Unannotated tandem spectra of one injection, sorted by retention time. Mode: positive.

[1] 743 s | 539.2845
<peaks>
m/z 121.0601: 6
m/z 123.0383: 22
m/z 137.0572: 6
m/z 165.0478: 5
m/z 177.0839: 5
m/z 179.0633: 9
m/z 181.0857: 4
m/z 195.0982: 5
m/z 197.0771: 5
m/z 207.0988: 5
m/z 209.0774: 6
m/z 237.1113: 13
m/z 250.2525: 10
m/z 251.1241: 7
m/z 262.2536: 100
m/z 263.2553: 33
m/z 267.1122: 4
m/z 280.2633: 12
m/z 281.1038: 5
m/z 281.1371: 5
m/z 282.2820: 8
m/z 283.1238: 5
m/z 283.1512: 5
m/z 293.1347: 7
m/z 295.1168: 6
m/z 295.1521: 9
m/z 309.1689: 5
m/z 539.2857: 6
</peaks>

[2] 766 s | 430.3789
<peaks>
m/z 83.0819: 4
m/z 95.0830: 8
m/z 107.0812: 4
m/z 109.0989: 10
m/z 123.0387: 11
m/z 135.0765: 5
m/z 137.0936: 7
m/z 149.0943: 18
m/z 162.0679: 5
m/z 163.1094: 27
m/z 164.0815: 19
m/z 165.0887: 100
m/z 166.0920: 13
m/z 175.1126: 5
m/z 177.0905: 15
m/z 179.1064: 10
m/z 183.0616: 5
m/z 187.1121: 8
m/z 191.1058: 18
m/z 205.1228: 21
m/z 206.1280: 7
m/z 209.0773: 5
m/z 219.1383: 8
m/z 220.1358: 4
m/z 233.1575: 8
m/z 255.1242: 4
m/z 371.2210: 4
m/z 430.3782: 18
</peaks>

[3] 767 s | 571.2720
<peaks>
m/z 121.0588: 42
m/z 123.0381: 100
m/z 137.0546: 57
m/z 165.0527: 18
m/z 179.0652: 18
m/z 181.0821: 46
m/z 183.0618: 18
m/z 191.0678: 19
m/z 193.0851: 23
m/z 195.1002: 28
m/z 197.0799: 22
m/z 209.0755: 46
m/z 223.0938: 25
m/z 237.1108: 20
m/z 251.1268: 29
m/z 255.1219: 33
m/z 261.1105: 18
m/z 267.1154: 18
m/z 281.0941: 23
m/z 283.1184: 26
m/z 293.1381: 18
m/z 307.1575: 22
m/z 309.1309: 24
m/z 313.1623: 26
m/z 323.1503: 18
m/z 327.1452: 33
m/z 329.1620: 25
m/z 569.4906: 31
</peaks>

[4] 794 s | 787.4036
<peaks>
m/z 123.0393: 25
m/z 137.0533: 11
m/z 179.1013: 8
m/z 181.0842: 13
m/z 183.0611: 9
m/z 184.0718: 100
m/z 185.0749: 7
m/z 193.0834: 16
m/z 196.0702: 8
m/z 197.0755: 14
m/z 207.0965: 8
m/z 209.0776: 10
m/z 211.0922: 12
m/z 223.0914: 10
m/z 235.1308: 10
m/z 237.1095: 13
m/z 251.1249: 11
m/z 253.1404: 8
m/z 255.1202: 11
m/z 267.1185: 8
m/z 277.1418: 8
m/z 311.1410: 7
m/z 323.1501: 9
m/z 329.1539: 9
m/z 341.1588: 11
m/z 397.1806: 10
m/z 784.6539: 8
m/z 785.5521: 8
</peaks>

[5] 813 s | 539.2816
<peaks>
m/z 121.0573: 3
m/z 123.0397: 14
m/z 137.0561: 2
m/z 179.1010: 5
m/z 181.0831: 8
m/z 193.0831: 4
m/z 195.0951: 3
m/z 207.0997: 3
m/z 209.0774: 4
m/z 221.1148: 3
m/z 223.0986: 2
m/z 235.0922: 3
m/z 237.1100: 2
m/z 239.1267: 2
m/z 251.1266: 3
m/z 253.1124: 2
m/z 265.1064: 2
m/z 267.1234: 4
m/z 281.1360: 4
m/z 281.2964: 11
m/z 282.2803: 100
m/z 283.2830: 17
m/z 284.2824: 4
m/z 293.1358: 2
m/z 293.1727: 3
m/z 295.1519: 6
m/z 299.3056: 14
m/z 307.1526: 3
</peaks>

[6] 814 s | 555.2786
<peaks>
m/z 121.0596: 50
m/z 123.0381: 100
m/z 137.0540: 63
m/z 165.0494: 35
m/z 179.0693: 26
m/z 181.0831: 67
m/z 193.0857: 40
m/z 195.0959: 70
m/z 209.0778: 37
m/z 221.1123: 26
m/z 223.0927: 63
m/z 235.1305: 32
m/z 237.1094: 87
m/z 239.1243: 32
m/z 251.0879: 30
m/z 251.1275: 55
m/z 253.1049: 25
m/z 253.1388: 35
m/z 255.1224: 38
m/z 267.1239: 34
m/z 293.1330: 32
m/z 293.1729: 25
m/z 295.1526: 31
m/z 305.1308: 32
m/z 309.1307: 38
m/z 309.1679: 43
m/z 311.1454: 53
m/z 552.6409: 37
</peaks>

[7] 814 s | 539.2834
<peaks>
m/z 123.0404: 12
m/z 137.0539: 4
m/z 163.0730: 5
m/z 165.0494: 3
m/z 179.0692: 3
m/z 181.0833: 5
m/z 193.0816: 5
m/z 197.0772: 4
m/z 209.0781: 4
m/z 221.1116: 3
m/z 223.0951: 4
m/z 235.1310: 2
m/z 237.1167: 5
m/z 251.1291: 3
m/z 253.1071: 3
m/z 253.1462: 3
m/z 255.1196: 3
m/z 267.1230: 3
m/z 279.1221: 6
m/z 279.1539: 3
m/z 281.2966: 16
m/z 282.2797: 100
m/z 283.2820: 24
m/z 295.1152: 3
m/z 295.1517: 3
m/z 299.3063: 11
m/z 300.3087: 3
m/z 537.2966: 3
</peaks>

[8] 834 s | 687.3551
<peaks>
m/z 123.0382: 29
m/z 137.0548: 26
m/z 164.0820: 8
m/z 165.0504: 8
m/z 179.0611: 8
m/z 181.0826: 11
m/z 183.0607: 12
m/z 193.0825: 9
m/z 195.0990: 10
m/z 197.0798: 16
m/z 209.0767: 19
m/z 235.1332: 8
m/z 237.1074: 12
m/z 253.1062: 13
m/z 255.1224: 17
m/z 279.1185: 8
m/z 295.1483: 9
m/z 311.1466: 18
m/z 325.1536: 8
m/z 329.1594: 26
m/z 341.1591: 9
m/z 367.1757: 11
m/z 369.1951: 10
m/z 385.1872: 10
m/z 387.1989: 9
m/z 411.2099: 8
m/z 685.3491: 8
m/z 685.4360: 100
</peaks>

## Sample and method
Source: Homo sapiens
MS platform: maXis
Sample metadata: extract: ethyl acetate and methanol; clinical group: cystic fibrosis; method: Bruker maXis Impact II, C18 reversed-phase LC-MS/MS; material: sputum
Dataset: Longitudinal CF Sputum Samples
